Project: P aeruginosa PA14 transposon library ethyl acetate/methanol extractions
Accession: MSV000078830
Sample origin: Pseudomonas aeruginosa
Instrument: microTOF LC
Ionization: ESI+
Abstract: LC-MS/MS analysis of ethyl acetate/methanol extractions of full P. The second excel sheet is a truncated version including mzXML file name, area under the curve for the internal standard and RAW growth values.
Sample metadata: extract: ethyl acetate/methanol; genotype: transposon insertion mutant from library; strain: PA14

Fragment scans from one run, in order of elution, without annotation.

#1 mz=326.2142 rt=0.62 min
ProductMz = 70.9993 86.0981 95.0689 98.0629 112.0497 116.0695 126.0581 128.0555 136.0759 146.0218 165.8889 166.0614 171.0765 172.0436 186.1781 188.0703 190.0385 193.0507 207.0961 211.1481 213.1259 214.1308 215.1257 230.1164 234.0748 268.0424 286.2285 322.1792
Intensity = 8.6 13.2 15.5 10.1 22.5 18.7 7.5 17.6 7.0 7.0 8.0 7.0 13.0 8.3 6.2 6.7 7.8 7.0 9.1 8.3 100.0 13.5 10.6 6.2 7.3 7.3 7.5 6.7

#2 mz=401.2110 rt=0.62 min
ProductMz = 72.0775 84.0473 113.0709 127.0962 138.0685 139.0815 140.0708 143.1171 148.0663 155.0814 164.9952 169.1314 170.0501 189.0945 193.0773 197.1105 205.0786 224.0898 227.1441 242.1006 244.1480 253.1032 258.1070 266.1671 271.0984 284.1302 302.1387 303.1378
Intensity = 6.8 6.1 6.8 11.8 5.2 7.0 5.2 7.0 7.7 35.2 6.8 6.3 7.5 6.6 7.9 6.8 12.5 7.9 10.0 5.7 5.2 5.4 6.8 5.9 5.7 5.7 100.0 8.6

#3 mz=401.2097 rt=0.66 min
ProductMz = 70.0682 127.0936 140.0612 148.0587 155.0818 169.1321 170.0482 173.1067 187.0715 196.0124 197.1311 202.1370 205.0843 226.1570 230.0464 231.1111 256.1512 257.1161 286.1647 289.0084 301.1549 302.1345 303.1372 321.2206 323.1085 328.1351 353.9821 384.2000
Intensity = 3.1 12.0 4.2 7.2 9.9 8.1 4.8 4.0 4.0 4.6 13.6 3.6 21.5 3.6 3.9 6.3 4.0 4.6 2.4 3.1 6.0 100.0 8.4 4.9 3.6 3.0 3.6 3.4

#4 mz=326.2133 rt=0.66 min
ProductMz = 70.9943 84.0770 86.0965 98.0572 136.0767 136.9928 139.1274 144.0452 146.0282 147.0335 167.0825 173.0508 174.0501 176.1081 183.1537 184.1149 190.0327 198.0883 210.0339 213.1227 214.1476 215.2111 233.1117 245.1564 262.1282 281.1624 283.0682 286.2840
Intensity = 9.8 9.2 8.1 7.5 7.5 9.5 9.2 7.8 22.9 7.0 8.1 10.1 6.1 9.8 14.0 12.3 42.2 11.2 7.0 100.0 6.4 6.7 9.2 10.1 6.1 9.8 8.1 6.7

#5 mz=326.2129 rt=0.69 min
ProductMz = 70.0689 86.0995 101.0269 114.0359 116.0736 117.0782 118.0389 128.0489 130.0402 140.0083 144.0726 146.0333 153.0294 162.0534 167.1400 168.0642 172.0424 173.0480 183.1559 190.0335 191.0375 195.1118 213.1223 214.1236 216.1470 230.1235 322.1578 323.1769
Intensity = 8.0 10.4 7.8 7.3 7.1 6.1 8.0 6.4 8.7 8.7 6.1 13.2 7.6 6.1 6.6 6.9 29.5 7.1 6.1 37.8 10.4 5.9 100.0 13.0 6.1 8.0 6.1 7.6

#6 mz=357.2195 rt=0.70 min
ProductMz = 84.0418 116.0734 130.0475 131.0529 141.1041 147.0765 148.0709 165.1434 183.0869 183.1731 185.1714 210.0799 211.1121 217.1415 225.1322 227.1397 228.1069 229.1600 235.1196 239.0860 244.1323 245.1286 246.1353 248.0692 271.0577 276.1715 334.1783
Intensity = 9.8 8.4 34.8 7.0 5.9 39.0 13.8 5.6 5.3 7.6 11.5 8.7 19.1 6.5 5.9 14.3 7.6 10.1 5.3 5.9 100.0 9.6 16.6 7.9 5.9 9.6 8.4

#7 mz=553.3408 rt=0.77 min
ProductMz = 136.0761 147.0782 159.0725 177.0985 183.1470 196.1455 197.1399 211.1444 212.1388 225.0454 229.1564 240.0720 244.1325 245.1355 247.1156 264.2030 267.1388 282.0492 292.1149 309.1528 310.2188 311.2157 325.1844 327.1761 343.1984 347.1777 399.1853 440.2443
Intensity = 10.0 7.9 7.6 8.7 24.1 9.5 8.7 55.0 11.1 9.8 50.4 7.9 100.0 9.2 8.7 7.9 8.9 9.8 8.1 10.0 16.3 8.9 9.5 7.3 8.7 7.9 7.3 10.3

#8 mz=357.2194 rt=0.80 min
ProductMz = 70.0687 84.0443 86.0966 98.0567 117.0571 129.0965 147.0796 148.9637 168.0967 183.1553 185.1590 188.1055 189.0772 193.0332 208.1158 213.1205 225.0836 226.1368 227.0998 228.1102 229.0120 238.1498 242.0909 244.1340 245.1373 261.1270 321.9279 355.1996
Intensity = 26.8 8.7 10.6 13.0 8.7 9.5 59.1 7.0 7.3 12.5 9.2 8.9 10.3 8.7 7.0 9.2 7.6 7.9 16.3 10.3 13.5 8.4 12.5 100.0 27.9 7.6 10.6 10.6

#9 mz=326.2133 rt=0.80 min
ProductMz = 70.0679 71.0638 86.0933 116.0712 120.0439 121.0492 127.0407 135.0296 136.9996 140.0682 143.1173 144.0415 146.0288 161.0724 172.0466 175.0853 179.0293 190.0307 191.0412 206.0245 207.0321 213.1243 214.1319 215.1353 225.0262 229.1567 236.0983 238.1104
Intensity = 8.1 7.5 7.2 18.7 10.2 9.0 7.8 10.8 9.3 6.3 8.7 8.4 27.7 9.3 34.9 16.9 8.1 32.2 13.0 6.9 7.5 100.0 7.5 9.9 6.9 15.4 6.6 6.9

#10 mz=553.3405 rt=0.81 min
ProductMz = 136.0760 147.0756 183.1533 198.1401 203.1039 209.1010 211.1444 212.1108 229.1559 230.1173 244.1286 245.1252 246.1292 292.1970 296.1430 299.1510 305.1008 309.1525 310.2247 312.1558 325.1902 326.2038 344.1081 376.1939 405.2062 418.2175 440.2506 441.1407
Intensity = 7.8 14.5 6.2 12.2 8.5 6.2 44.6 8.0 17.9 8.0 100.0 11.5 9.2 7.1 7.1 7.8 7.6 7.4 7.6 9.4 6.2 9.2 6.2 6.7 7.4 9.0 8.5 9.0

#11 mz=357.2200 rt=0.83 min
ProductMz = 70.0679 84.0456 86.0914 104.0603 107.0597 122.0895 124.0766 125.9582 130.0491 147.0776 148.0770 165.0775 183.1468 185.1650 186.0481 201.1225 217.1379 227.1040 233.1400 244.1303 245.1376 279.1555 280.2323 304.1220 336.1380
Intensity = 30.4 11.3 5.9 6.9 7.6 5.4 5.1 4.7 22.3 41.4 11.5 8.1 20.3 4.7 4.9 8.1 7.6 19.4 4.7 100.0 11.8 8.8 9.6 6.6 8.8

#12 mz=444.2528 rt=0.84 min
ProductMz = 130.0471 132.0831 140.0723 156.1118 168.0721 169.1315 171.1353 173.1340 184.1058 185.0896 185.1796 198.1235 202.1173 212.0983 212.1915 213.0990 215.1370 226.1178 229.1409 230.1172 231.1185 244.1420 245.1278 257.7288 328.1685 376.1942 385.6993 423.1600
Intensity = 9.2 10.6 13.1 8.1 6.7 8.1 7.8 6.7 33.2 11.1 7.0 10.3 18.4 7.2 6.4 22.6 100.0 8.4 8.9 48.2 26.5 13.6 7.5 6.7 5.9 6.4 8.4 8.9

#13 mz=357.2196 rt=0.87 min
ProductMz = 70.0667 72.0831 84.0475 101.0715 110.0750 130.0497 131.0523 147.0795 148.0663 155.0782 156.0720 158.0171 167.0901 180.0887 181.1066 184.0970 208.0609 211.1232 226.1274 227.1073 228.1112 239.1052 241.0113 244.1314 245.1357 251.1200 258.1383 295.0640
Intensity = 28.7 5.1 8.0 12.6 8.5 22.5 9.4 74.9 11.6 5.3 6.5 4.8 4.8 4.8 7.2 6.3 8.2 5.8 4.8 5.3 5.8 5.6 7.5 100.0 8.9 5.1 5.1 6.0

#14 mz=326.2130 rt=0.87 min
ProductMz = 70.0680 86.0934 94.0650 100.0233 112.0499 116.0745 120.0485 121.0704 130.0545 146.0288 167.1478 172.0451 173.0502 175.0855 179.0758 180.0732 181.0995 183.1469 185.0736 190.0309 196.1188 204.0440 213.1224 215.1496 216.2496 267.0421 300.3764 303.1336
Intensity = 8.3 13.1 7.1 7.1 9.1 7.1 15.7 6.6 10.0 16.0 8.6 40.0 8.9 7.4 9.4 12.0 7.7 10.3 6.0 30.9 6.3 8.3 100.0 15.4 6.3 7.1 11.4 7.7

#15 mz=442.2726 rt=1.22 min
ProductMz = 70.0652 71.0746 86.0980 116.0731 140.0759 141.0659 147.0716 173.1374 174.1337 183.1641 185.0843 185.1648 200.1475 211.0599 211.1446 213.0972 214.0897 221.0946 230.1147 231.1006 244.1319 245.1357 281.0974 325.2421 329.1538 329.2434 382.0651 422.9897
Intensity = 8.6 5.0 4.4 5.6 4.4 6.2 4.2 4.0 4.8 8.4 4.2 11.2 6.4 4.6 6.2 16.6 4.4 6.2 100.0 5.0 26.1 4.6 4.4 4.4 6.4 4.6 7.2 4.2

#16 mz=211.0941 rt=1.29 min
ProductMz = 84.0824 114.0967 118.0522 129.0457 136.0759 146.0604 167.0651 168.0692 169.0746 181.0789 182.0864 183.0911 184.0926 194.0777 196.0641 197.0658 209.1284
Intensity = 5.2 7.1 4.5 9.5 4.7 6.1 8.5 100.0 34.7 5.9 5.0 31.4 7.8 6.9 37.8 6.9 8.5

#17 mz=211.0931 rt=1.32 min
ProductMz = 143.0670 144.0671 154.0711 168.0677 169.0823 170.0441 179.0545 182.0882 183.0915 184.1000 184.9766 193.0682 194.1236 196.0679 197.0606
Intensity = 8.9 13.6 10.7 100.0 23.2 11.4 8.9 6.4 69.6 11.4 14.6 7.5 7.5 47.9 11.8

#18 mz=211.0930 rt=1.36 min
ProductMz = 76.9908 80.0462 118.0519 141.0577 144.0716 145.0602 150.9458 167.0218 168.0696 169.0727 171.1428 181.0729 183.0905 184.0986 193.0768 196.0644 197.0696
Intensity = 7.6 3.8 6.0 4.5 6.0 3.8 3.7 5.1 100.0 7.5 3.2 5.3 8.8 11.5 8.0 20.9 4.0

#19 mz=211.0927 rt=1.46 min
ProductMz = 84.9613 129.0529 138.1284 152.0603 166.0696 167.0568 167.1557 168.0702 169.0726 179.0756 181.0733 182.0847 183.0939 184.1052 192.0600 193.0861 196.0644 197.0722 211.0891
Intensity = 2.5 5.3 3.7 3.5 3.9 4.9 4.5 84.9 19.0 4.5 2.7 11.7 39.1 3.5 3.1 4.1 35.9 13.7 100.0

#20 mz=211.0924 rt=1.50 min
ProductMz = 84.0826 86.1053 99.0631 131.9735 136.0689 138.1364 142.0596 156.0801 162.9854 167.0656 168.0697 169.0732 177.0395 179.0695 181.0739 182.0860 183.0936 184.0972 196.0639 197.0734 211.0893
Intensity = 9.6 4.1 5.1 5.1 4.2 4.4 3.2 3.6 6.5 5.0 75.3 22.0 5.4 4.8 4.8 6.9 42.0 8.6 42.3 14.8 100.0

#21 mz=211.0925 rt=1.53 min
ProductMz = 84.9617 106.0664 131.0671 140.0460 140.1441 144.1031 167.0658 168.0709 169.0763 181.0757 182.0849 183.0958 184.0905 193.0870 196.0646 197.0668 211.0887
Intensity = 3.9 3.0 2.7 4.1 3.4 2.2 4.4 52.1 8.9 9.9 5.2 25.8 13.0 2.1 28.9 9.7 100.0

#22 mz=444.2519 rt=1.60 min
ProductMz = 70.0615 86.0993 101.0715 128.1064 130.0472 147.0797 149.0806 169.1316 173.1282 186.1699 197.1272 198.1236 201.0942 213.0917 219.0332 227.0989 228.1103 230.1133 231.1179 234.0754 244.1300 245.1374 246.1847 251.1093 268.1057 284.1408 350.0940 410.1232
Intensity = 7.8 13.8 7.3 6.5 11.4 50.9 8.0 5.4 17.0 12.7 9.9 11.9 6.0 6.7 7.1 16.2 9.5 36.4 16.8 7.3 100.0 25.9 5.6 6.5 6.7 6.2 5.6 8.4

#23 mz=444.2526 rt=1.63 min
ProductMz = 70.0648 86.0957 130.0495 133.0595 147.0780 148.0863 173.1328 176.1247 185.1019 198.0252 201.1320 204.1263 211.1436 213.1022 227.1020 228.1095 230.1177 231.1010 242.1511 244.1301 245.1310 247.0460 250.1718 263.0988 327.1768 333.0487 369.6707 373.0858
Intensity = 6.4 7.5 15.2 4.6 29.3 7.3 39.5 4.2 4.4 4.0 4.4 4.4 8.1 6.7 15.8 8.5 16.8 6.9 6.0 100.0 4.0 5.2 5.0 4.8 5.0 4.6 8.3 7.1

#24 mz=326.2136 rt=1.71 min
ProductMz = 116.0735 141.0663 144.0880 163.0694 164.1130 169.0658 172.0460 183.1546 190.0258 191.0377 195.0497 196.0391 199.0813 202.0554 213.1248 214.1398 215.1406 216.1472 217.1229 226.1281 227.1069 243.1444 248.1196 275.0923 289.1709
Intensity = 11.1 9.5 8.9 9.5 7.9 10.2 6.9 8.9 9.2 8.9 10.5 8.2 13.8 8.2 100.0 9.5 4.9 8.9 13.4 12.1 12.8 7.5 6.6 7.2 6.9

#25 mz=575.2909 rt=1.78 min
ProductMz = 70.0733 115.0863 120.0835 185.0496 189.1300 199.1173 213.1192 216.1022 217.1358 218.1340 226.1206 227.1024 233.1182 234.1113 235.1160 244.1422 245.1306 246.1347 295.1736 314.1400 331.1617 332.1710 333.1732 341.1684 342.2545 359.2118 428.2113 429.2192
Intensity = 7.6 7.6 22.4 6.8 9.5 7.2 12.2 13.9 42.8 12.7 15.0 9.9 7.6 10.1 7.0 7.4 26.2 8.4 7.0 9.5 35.9 8.9 7.6 8.2 10.5 7.0 100.0 11.8

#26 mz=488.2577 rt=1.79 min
ProductMz = 70.0680 102.0544 120.0832 130.0545 147.0805 167.0407 171.0795 175.1361 176.0314 181.0683 182.0478 183.1511 194.1243 198.1236 217.1343 229.1532 230.1273 243.1379 244.1314 245.1283 246.0434 263.0728 293.1073 294.1559 312.1674 341.1872 342.1934 373.1722
Intensity = 24.4 12.0 74.2 12.4 37.1 12.7 21.6 13.4 12.0 13.4 42.4 12.4 12.7 12.0 39.9 92.2 20.5 14.8 72.8 27.9 13.4 21.2 12.4 15.2 12.4 100.0 21.9 14.1

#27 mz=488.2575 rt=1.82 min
ProductMz = 70.0617 86.0994 101.0717 129.0703 147.0764 164.0311 171.0815 181.0868 182.0476 187.1020 199.0758 217.1333 224.0811 227.1461 229.1546 230.1512 235.0716 240.1030 244.1296 245.1272 258.1022 259.1295 263.0701 284.1197 341.1824 342.2032 373.1719 444.8582
Intensity = 7.6 10.6 9.3 16.0 19.7 12.5 29.9 14.1 49.8 7.8 17.3 37.7 8.4 17.1 100.0 19.0 16.7 14.3 58.9 38.7 8.0 7.6 9.3 8.0 57.1 8.4 10.8 7.8

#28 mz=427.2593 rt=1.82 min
ProductMz = 70.0660 86.0980 95.0444 116.0733 126.0570 133.0595 157.1080 171.0772 183.1445 185.0499 186.1093 197.1292 198.1328 211.1477 213.1118 215.1318 217.1196 227.0874 229.1526 238.1504 270.1452 282.1461 314.1765 315.1786 328.1230 330.1699 333.9683 424.1579
Intensity = 15.6 9.4 9.7 14.6 11.7 10.7 10.4 14.6 18.8 10.7 9.7 17.9 11.4 10.1 12.0 16.9 73.4 12.0 10.7 10.1 10.1 9.4 100.0 21.4 14.6 9.7 13.0 12.7

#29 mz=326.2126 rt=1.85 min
ProductMz = 70.0658 86.0875 98.0670 110.0751 116.0732 139.0894 146.0289 159.0968 162.0775 167.1644 169.0985 172.0489 175.0929 183.1502 190.0341 191.0284 207.1002 208.1070 209.0921 213.1248 214.1285 215.1387 229.0703 229.1538 240.1255 272.1708 276.1768 277.1746
Intensity = 14.0 4.7 5.5 5.1 18.5 5.6 10.3 5.0 4.8 5.6 4.2 5.3 5.1 6.9 12.7 5.0 6.4 4.3 7.1 100.0 27.0 8.4 4.8 5.5 6.6 5.6 4.5 5.0

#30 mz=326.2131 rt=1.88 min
ProductMz = 70.0675 84.0418 84.0827 86.0935 99.0632 102.0545 116.0690 141.1040 155.1181 157.1012 167.1646 172.0457 172.1042 180.0514 183.1523 185.1279 190.0332 191.0374 197.0755 205.1308 213.1253 214.1269 215.1316 222.1103 229.1555 237.0892 255.1318 265.1604
Intensity = 21.4 5.2 6.8 15.4 6.0 6.2 11.7 5.0 7.5 6.3 6.0 12.9 6.2 6.2 18.9 5.8 21.5 5.2 4.8 5.2 100.0 7.3 12.5 5.8 16.5 5.5 7.2 5.0
